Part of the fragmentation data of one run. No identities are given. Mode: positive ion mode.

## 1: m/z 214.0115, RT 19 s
ions <- data.frame(mz = c(86.0965, 120.0122, 125.0003, 126.0027, 132.0762, 132.1015, 136.0542, 141.1295, 154.0864, 167.0612, 169.1378, 171.1523, 172.1217, 190.0506, 191.0417, 212.1053, 212.1354, 214.0103),
  rel = c(5.6, 3.6, 26.6, 9.9, 21.7, 28.6, 3.0, 3.9, 3.2, 3.4, 4.2, 3.7, 4.5, 4.6, 4.4, 23.5, 3.5, 100.0))

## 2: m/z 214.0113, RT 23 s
ions <- data.frame(mz = c(98.9764, 120.0450, 125.0723, 126.0020, 132.0728, 132.0967, 136.0172, 145.0307, 155.9687, 163.0470, 170.9136, 177.0284, 191.0410, 192.0438, 192.9803, 206.0323, 214.0108),
  rel = c(5.4, 5.0, 7.1, 5.6, 5.6, 3.8, 5.0, 4.4, 6.0, 2.7, 5.6, 3.8, 5.0, 5.4, 5.8, 3.8, 100.0))

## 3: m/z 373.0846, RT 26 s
ions <- data.frame(mz = c(132.0730, 132.1024, 134.0434, 136.0641, 137.0450, 148.0618, 156.0291, 159.0257, 159.0368, 182.0811, 184.0718, 186.9992, 195.9444, 198.0379, 221.0592, 244.0643, 244.1092, 329.1188),
  rel = c(5.1, 6.9, 7.5, 10.8, 18.6, 6.6, 4.5, 4.6, 4.5, 6.0, 4.8, 4.3, 4.5, 100.0, 4.6, 6.4, 4.9, 4.9))

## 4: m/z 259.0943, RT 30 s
ions <- data.frame(mz = c(84.9594, 86.0942, 104.1079, 123.0540, 124.0554, 124.9978, 132.0757, 132.1018, 133.1027, 134.0464, 137.0464, 148.0599, 184.0710, 216.9762, 243.1643),
  rel = c(4.4, 4.9, 20.6, 100.0, 5.7, 8.2, 4.4, 17.3, 5.7, 7.5, 78.8, 4.3, 16.5, 8.9, 4.3))

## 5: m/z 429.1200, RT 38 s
ions <- data.frame(mz = c(113.0306, 114.0572, 123.0545, 130.0480, 137.0468, 148.0624, 177.0344, 199.0688, 231.0439, 232.0530, 235.0216, 243.0412, 307.0837, 308.0848, 323.0224, 348.0659, 355.0764, 383.0327),
  rel = c(4.6, 6.0, 8.8, 18.1, 4.7, 11.4, 5.8, 4.5, 14.3, 4.7, 10.5, 6.3, 100.0, 10.0, 4.9, 5.0, 7.6, 5.1))

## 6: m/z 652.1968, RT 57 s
ions <- data.frame(mz = c(134.0246, 136.0632, 137.0479, 162.0839, 192.0520, 208.9766, 250.0817, 250.9878, 252.0742, 275.0090, 284.1028, 327.0016, 384.0804, 384.1163, 385.1258, 386.1247, 474.0536, 606.0842),
  rel = c(10.7, 24.6, 8.0, 12.1, 10.5, 17.8, 9.1, 12.8, 72.5, 8.7, 11.6, 19.8, 20.3, 100.0, 59.2, 10.5, 12.3, 9.3))

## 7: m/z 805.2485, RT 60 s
ions <- data.frame(mz = c(137.0461, 138.0420, 269.0871, 537.1676, 538.1642),
  rel = c(100.0, 4.6, 75.7, 18.3, 5.6))

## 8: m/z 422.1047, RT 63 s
ions <- data.frame(mz = c(133.0567, 137.0464, 174.9975, 193.0008, 206.9958, 211.0129, 224.0399, 250.9870, 251.9988, 290.0598, 291.0816, 308.0986, 311.0320, 329.0424, 331.0325, 356.0841, 403.0859, 422.1010),
  rel = c(9.0, 57.2, 9.0, 9.8, 8.6, 14.1, 100.0, 18.7, 7.1, 81.3, 9.4, 11.4, 16.0, 37.5, 8.2, 43.4, 7.0, 7.6))

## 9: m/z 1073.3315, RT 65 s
ions <- data.frame(mz = c(137.0457, 138.0494, 269.0885, 270.0897, 537.1682, 538.1696),
  rel = c(100.0, 6.0, 58.3, 5.6, 81.7, 23.6))

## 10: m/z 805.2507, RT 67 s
ions <- data.frame(mz = c(137.0463, 269.0874, 537.1700, 538.1741),
  rel = c(100.0, 37.5, 21.1, 7.3))

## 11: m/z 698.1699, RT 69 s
ions <- data.frame(mz = c(137.0453, 138.0474, 152.0573, 208.9749, 269.0883, 270.0869, 298.0496, 323.0083, 326.0466, 327.0030, 343.0152, 344.0501, 345.0148, 430.0999, 459.0437, 563.6474, 564.1381, 591.0893),
  rel = c(100.0, 7.9, 11.9, 10.7, 53.7, 7.1, 7.1, 13.1, 6.6, 50.0, 6.7, 7.2, 21.0, 11.6, 9.2, 7.1, 9.5, 18.5))

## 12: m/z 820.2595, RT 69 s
ions <- data.frame(mz = c(137.0466, 152.0572, 153.0605, 224.0387, 269.0912, 284.1001, 285.0993, 311.0340, 552.1786, 556.1454),
  rel = c(20.0, 100.0, 8.8, 15.8, 12.0, 72.8, 7.3, 5.3, 21.9, 8.3))

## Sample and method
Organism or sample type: Mus musculus
Mass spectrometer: maXis
Study: CalTech murine model autism study
Tags: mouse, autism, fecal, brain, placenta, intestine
